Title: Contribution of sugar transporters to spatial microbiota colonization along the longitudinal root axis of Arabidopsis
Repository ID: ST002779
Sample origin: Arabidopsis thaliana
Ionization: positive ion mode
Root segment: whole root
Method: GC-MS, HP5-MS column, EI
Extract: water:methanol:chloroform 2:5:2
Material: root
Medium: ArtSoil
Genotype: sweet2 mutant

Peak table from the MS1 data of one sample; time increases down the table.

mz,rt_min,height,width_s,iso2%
158.0,7.13,1.3e4,1,-
164.0,7.13,1.3e4,1,-
188.0,7.13,1.3e4,1,-
99.0,7.13,9.2e3,2,-
114.0,7.13,8.1e3,1,-
151.0,7.13,6.6e3,2,-
189.1,7.13,6.4e3,1,-
165.0,7.13,4.7e3,2,-
84.0,7.13,2.9e3,2,-
144.0,7.13,1.7e4,1,-
85.0,7.13,8.5e3,2,-
113.0,7.13,7.0e3,2,-
143.0,7.13,5.4e3,4,-
129.1,7.13,4.4e3,2,-
177.0,7.14,1.4e4,2,13
219.1,7.14,1.4e4,1,-
281.0,7.15,3.0e3,2,16
81.0,7.15,9.0e3,2,-
250.9,7.15,3.7e3,2,-
154.0,7.15,3.0e3,2,-
248.9,7.15,2.8e3,2,-
323.0,7.15,2.7e3,2,-
111.0,7.16,7.1e3,2,-
339.0,7.16,3.6e3,1,-
231.0,7.16,2.9e3,1,-
216.0,7.16,2.7e3,2,-
142.1,7.17,2.5e4,2,-
113.1,7.17,6.4e3,2,-
112.0,7.17,3.2e3,2,-
98.1,7.17,2.8e3,2,-
71.1,7.21,1.3e4,2,-
101.0,7.21,4.9e3,2,-
129.0,7.21,4.1e3,1,-
116.0,7.21,3.1e3,2,-
173.0,7.21,2.9e3,2,-
111.0,7.22,3.4e3,2,-
137.0,7.26,4.7e3,2,-
188.1,7.27,1.1e4,1,-
146.1,7.27,9.0e3,2,-
103.0,7.27,6.8e3,2,-
170.1,7.27,6.7e3,1,-
171.0,7.27,4.3e3,2,-
85.1,7.27,2.8e3,4,-
61.0,7.27,2.6e3,2,-
70.0,7.27,3.6e3,2,-
129.0,7.27,3.3e3,2,-
165.0,7.28,2.6e3,2,-
152.0,7.28,6.7e3,2,13
267.0,7.28,6.6e3,2,-
355.1,7.29,8.7e3,2,24
115.0,7.37,3.8e3,2,-
201.1,7.37,2.7e3,2,-
117.0,7.39,1.0e4,2,-
187.1,7.39,1.6e4,1,5
132.0,7.39,4.1e3,2,-
128.1,7.40,2.5e4,1,-
355.1,7.42,8.0e3,1,25
267.0,7.42,7.4e3,1,23
188.1,7.44,1.2e4,1,9
133.0,7.44,5.8e3,2,-
114.0,7.44,5.8e3,1,-
115.0,7.44,2.7e3,2,-
216.1,7.44,1.4e4,1,12
106.0,7.46,1.3e4,2,-
195.1,7.46,1.2e4,2,7
178.1,7.46,7.8e3,1,-
82.5,7.46,6.6e3,1,-
117.0,7.46,5.0e3,2,-
179.1,7.46,4.0e3,2,-
150.0,7.46,3.5e3,2,-
105.0,7.46,3.5e3,2,-
104.0,7.46,3.2e3,2,-
80.0,7.46,3.0e3,8,-
136.0,7.47,3.0e3,2,-
89.0,7.51,3.6e3,2,-
103.0,7.51,7.6e3,3,-
172.0,7.51,4.3e3,2,-
189.0,7.51,4.1e3,2,-
74.1,7.52,1.2e4,2,-
249.0,7.52,1.1e4,1,-
146.0,7.52,1.0e4,2,-
188.1,7.52,7.8e3,1,-
170.1,7.52,6.0e3,1,-
205.0,7.52,3.1e3,1,-
193.0,7.52,3.0e3,2,-
142.1,7.52,2.9e3,2,-
207.0,7.52,1.8e4,1,16
265.0,7.52,1.8e4,1,26
191.0,7.52,5.4e3,1,-
251.0,7.52,4.7e3,1,24
187.1,7.52,4.2e3,1,-
355.0,7.54,3.0e3,2,-
97.1,7.55,4.8e3,2,-
68.1,7.55,3.5e3,2,-
109.0,7.55,2.9e3,2,-
82.0,7.55,2.8e3,2,-
211.0,7.56,1.9e4,1,9
98.0,7.56,8.3e3,2,-
119.0,7.56,3.9e3,2,-
225.0,7.56,2.9e3,1,-
